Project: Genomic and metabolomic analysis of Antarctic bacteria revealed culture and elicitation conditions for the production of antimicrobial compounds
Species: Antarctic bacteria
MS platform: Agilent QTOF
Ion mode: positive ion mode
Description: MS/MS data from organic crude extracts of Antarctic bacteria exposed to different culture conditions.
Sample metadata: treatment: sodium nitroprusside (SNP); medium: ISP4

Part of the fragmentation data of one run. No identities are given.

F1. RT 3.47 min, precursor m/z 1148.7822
mz: [59.050, 99.077, 117.088, 162.054, 177.108, 198.068, 291.210, 465.342, 998.202, 1148.795]
intensity: [53, 66, 78, 56, 56, 47, 55, 71, 63, 999]

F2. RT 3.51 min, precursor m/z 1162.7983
mz: [333.199, 469.343, 820.438, 1015.725, 1120.380, 1155.088, 1156.393, 1157.538, 1161.290, 1162.806]
intensity: [17, 29, 14, 16, 7, 32, 11, 10, 9, 999]

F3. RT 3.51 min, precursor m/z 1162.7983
mz: [187.781, 231.167, 661.390, 824.613, 1015.725, 1015.768, 1039.835, 1067.159, 1155.194, 1162.806]
intensity: [9, 44, 22, 38, 21, 11, 22, 17, 9, 999]

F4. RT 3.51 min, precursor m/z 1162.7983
mz: [59.046, 101.102, 115.080, 472.418, 643.368, 883.651, 925.677, 974.779, 1016.628, 1162.809]
intensity: [45, 40, 34, 82, 61, 28, 40, 31, 47, 999]

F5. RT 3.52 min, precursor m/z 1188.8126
mz: [536.320, 608.695, 682.552, 823.135, 838.453, 1188.826]
intensity: [5, 23, 8, 5, 7, 999]

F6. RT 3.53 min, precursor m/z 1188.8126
mz: [59.047, 87.039, 423.260, 467.287, 665.364, 674.358, 682.536, 683.368, 924.665, 1188.823]
intensity: [29, 10, 8, 12, 12, 8, 17, 8, 16, 999]

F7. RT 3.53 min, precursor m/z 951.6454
mz: [317.168, 413.256, 521.932, 695.408, 696.412, 697.411, 840.099, 951.654]
intensity: [5, 6, 5, 89, 19, 6, 6, 999]

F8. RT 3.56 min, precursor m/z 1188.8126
mz: [1041.764, 1054.704, 1102.649, 1104.556, 1119.698, 1183.682, 1188.817]
intensity: [10, 11, 10, 9, 8, 6, 999]

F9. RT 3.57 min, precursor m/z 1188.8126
mz: [59.049, 115.079, 117.087, 368.287, 626.341, 924.656, 925.661, 1137.302, 1170.833, 1188.817]
intensity: [60, 29, 131, 52, 24, 23, 30, 23, 25, 999]

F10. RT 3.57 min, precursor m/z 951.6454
mz: [196.129, 355.120, 695.406, 713.445, 758.715, 808.635, 820.181, 908.738, 948.293, 951.658]
intensity: [252, 539, 447, 77, 57, 89, 97, 173, 63, 999]

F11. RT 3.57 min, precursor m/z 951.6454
mz: [101.097, 115.073, 140.068, 308.231, 402.296, 468.399, 673.494, 944.192, 949.028, 951.649]
intensity: [322, 255, 399, 296, 285, 357, 411, 273, 264, 999]

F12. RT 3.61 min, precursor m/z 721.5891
mz: [153.127, 205.154, 292.229, 419.751, 437.313, 717.052, 717.812, 721.595]
intensity: [18, 11, 8, 7, 6, 5, 6, 999]

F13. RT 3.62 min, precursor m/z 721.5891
mz: [123.091, 139.982, 287.086, 397.270, 437.315, 439.082, 707.017, 721.593]
intensity: [8, 17, 10, 9, 9, 15, 6, 999]

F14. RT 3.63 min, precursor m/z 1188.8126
mz: [215.162, 342.178, 469.103, 640.562, 963.345, 1041.742, 1150.248, 1180.540, 1184.963, 1188.817]
intensity: [31, 34, 22, 29, 20, 33, 16, 21, 17, 999]

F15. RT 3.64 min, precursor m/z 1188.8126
mz: [115.081, 117.090, 635.553, 649.371, 713.344, 925.659, 1144.968, 1182.345, 1182.397, 1188.816]
intensity: [43, 40, 23, 32, 44, 27, 21, 19, 20, 999]

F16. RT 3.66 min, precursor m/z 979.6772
mz: [150.894, 695.408, 695.561, 696.414, 944.570, 976.818, 979.681]
intensity: [13, 105, 13, 38, 6, 5, 999]

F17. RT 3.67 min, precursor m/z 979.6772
mz: [208.135, 233.891, 302.213, 429.245, 695.416, 696.414, 697.424, 913.410, 968.967, 979.685]
intensity: [15, 14, 23, 15, 363, 87, 38, 19, 13, 999]

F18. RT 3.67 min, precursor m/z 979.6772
mz: [324.234, 333.177, 695.414, 696.414, 697.418, 711.388, 713.413, 714.432, 979.680]
intensity: [14, 15, 999, 511, 125, 13, 28, 11, 94]

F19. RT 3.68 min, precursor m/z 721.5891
mz: [302.054, 721.595]
intensity: [21, 999]

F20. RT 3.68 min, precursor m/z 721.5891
mz: [83.088, 224.156, 362.985, 702.516, 705.439, 721.594]
intensity: [11, 12, 8, 8, 19, 999]

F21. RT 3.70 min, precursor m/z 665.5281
mz: [277.224, 647.907, 665.534]
intensity: [7, 5, 999]

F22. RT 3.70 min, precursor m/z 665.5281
mz: [283.263, 309.275, 310.280, 311.292, 312.298, 411.271, 441.199, 553.342, 662.982, 665.534]
intensity: [46, 20, 31, 55, 22, 10, 10, 14, 13, 999]

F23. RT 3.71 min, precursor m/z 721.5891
mz: [59.059, 60.066, 448.240, 679.071, 717.163, 721.592]
intensity: [43, 10, 7, 12, 6, 999]

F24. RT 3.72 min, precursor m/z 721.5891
mz: [59.060, 60.054, 60.062, 389.165, 417.352, 460.522, 578.494, 667.418, 721.594]
intensity: [141, 33, 19, 11, 13, 5, 9, 7, 999]

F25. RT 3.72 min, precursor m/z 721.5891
mz: [59.060, 60.059, 69.066, 289.162, 357.191, 666.308, 718.342, 721.593]
intensity: [268, 45, 22, 6, 14, 17, 5, 999]

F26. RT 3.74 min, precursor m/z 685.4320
mz: [685.438, 685.726]
intensity: [999, 8]

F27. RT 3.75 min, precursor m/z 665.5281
mz: [252.048, 328.078, 496.270, 552.332, 553.328, 556.116, 601.057, 609.400, 624.950, 665.535]
intensity: [50, 134, 189, 167, 132, 64, 58, 354, 77, 999]

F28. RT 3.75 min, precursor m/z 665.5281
mz: [57.069, 283.265, 311.290, 440.202, 441.211, 496.270, 497.269, 553.338, 609.386, 665.534]
intensity: [319, 303, 453, 208, 323, 278, 999, 219, 197, 381]

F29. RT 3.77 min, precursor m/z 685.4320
mz: [669.535, 685.438]
intensity: [6, 999]

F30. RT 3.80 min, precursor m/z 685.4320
mz: [682.001, 685.440]
intensity: [6, 999]

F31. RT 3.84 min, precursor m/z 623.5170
mz: [567.305, 615.828, 619.894, 621.486, 623.523]
intensity: [47, 214, 9, 40, 999]

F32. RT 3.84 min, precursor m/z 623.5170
mz: [283.267, 285.237, 490.757, 511.244, 623.517]
intensity: [69, 20, 21, 89, 999]

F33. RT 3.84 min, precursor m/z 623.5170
mz: [57.072, 80.946, 109.101, 115.085, 313.273, 342.244, 456.177, 579.479, 588.442, 623.515]
intensity: [176, 89, 183, 251, 243, 331, 108, 106, 319, 999]

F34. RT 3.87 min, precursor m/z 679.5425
mz: [159.976, 297.273, 544.665, 624.371, 666.085, 677.278, 677.591, 679.545]
intensity: [14, 25, 17, 7, 6, 18, 7, 999]

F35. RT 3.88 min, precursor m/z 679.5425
mz: [111.084, 219.179, 221.189, 297.281, 311.286, 313.301, 395.216, 397.256, 397.291, 679.541]
intensity: [209, 201, 91, 117, 334, 129, 139, 291, 239, 999]

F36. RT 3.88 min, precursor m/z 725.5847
mz: [590.824, 592.930, 660.968, 684.556, 725.593]
intensity: [58, 44, 66, 27, 999]

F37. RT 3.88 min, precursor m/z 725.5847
mz: [160.034, 469.384, 478.204, 725.591]
intensity: [109, 66, 41, 999]

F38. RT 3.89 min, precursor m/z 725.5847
mz: [85.031, 198.058, 237.162, 282.285, 433.298, 486.250, 613.354, 653.218, 685.436, 725.592]
intensity: [66, 189, 375, 132, 323, 229, 39, 498, 93, 999]

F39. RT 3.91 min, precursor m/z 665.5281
mz: [57.072, 311.285, 661.939, 662.094, 662.154, 665.531]
intensity: [37, 7, 8, 6, 5, 999]

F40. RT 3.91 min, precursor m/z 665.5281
mz: [57.067, 158.051, 311.292, 497.268, 609.407, 665.531]
intensity: [45, 25, 15, 9, 13, 999]

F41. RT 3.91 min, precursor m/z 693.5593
mz: [693.380, 693.564, 693.732, 693.883]
intensity: [5, 999, 6, 16]

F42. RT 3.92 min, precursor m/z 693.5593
mz: [475.294, 693.565]
intensity: [5, 999]

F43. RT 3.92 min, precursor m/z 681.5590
mz: [421.978, 678.403, 679.331, 681.562]
intensity: [32, 19, 21, 999]

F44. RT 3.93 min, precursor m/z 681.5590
mz: [57.033, 157.125, 193.190, 219.162, 231.152, 231.207, 233.178, 297.277, 298.296, 681.563]
intensity: [274, 74, 90, 211, 121, 151, 126, 86, 128, 999]

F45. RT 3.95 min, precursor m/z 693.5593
mz: [57.067, 86.100, 87.047, 693.567]
intensity: [18, 12, 18, 999]

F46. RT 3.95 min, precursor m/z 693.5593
mz: [74.095, 111.016, 311.298, 312.308, 355.371, 409.304, 481.405, 689.548, 690.707, 693.565]
intensity: [15, 7, 62, 21, 15, 7, 29, 7, 7, 999]

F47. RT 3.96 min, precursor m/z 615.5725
mz: [311.289, 311.308, 312.292, 359.311, 438.382, 520.305, 557.115, 580.393, 588.414, 615.578]
intensity: [199, 85, 36, 13, 22, 16, 27, 13, 17, 999]

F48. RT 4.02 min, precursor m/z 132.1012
mz: [59.074, 60.082, 61.085, 62.929, 73.030, 79.024, 79.049, 90.902, 132.104]
intensity: [27, 434, 12, 32, 415, 18, 26, 32, 999]

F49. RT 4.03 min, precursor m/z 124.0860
mz: [57.936, 58.941, 67.936, 71.063, 83.062, 95.955, 97.936, 98.963, 107.058, 124.089]
intensity: [295, 24, 41, 9, 43, 16, 14, 409, 10, 999]

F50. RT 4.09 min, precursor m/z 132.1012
mz: [58.067, 59.074, 60.082, 63.932, 73.031, 74.034, 79.053, 90.903, 106.069, 132.104]
intensity: [999, 626, 390, 111, 401, 73, 121, 113, 59, 743]

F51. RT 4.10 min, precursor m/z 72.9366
mz: [55.937, 56.057, 56.945, 72.938]
intensity: [178, 52, 308, 999]

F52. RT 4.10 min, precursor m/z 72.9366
mz: [55.935, 56.943, 57.482, 58.069, 58.081, 72.940]
intensity: [999, 360, 117, 215, 38, 526]

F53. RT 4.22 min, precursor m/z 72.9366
mz: [55.933, 56.945, 58.278, 72.939]
intensity: [969, 999, 258, 256]
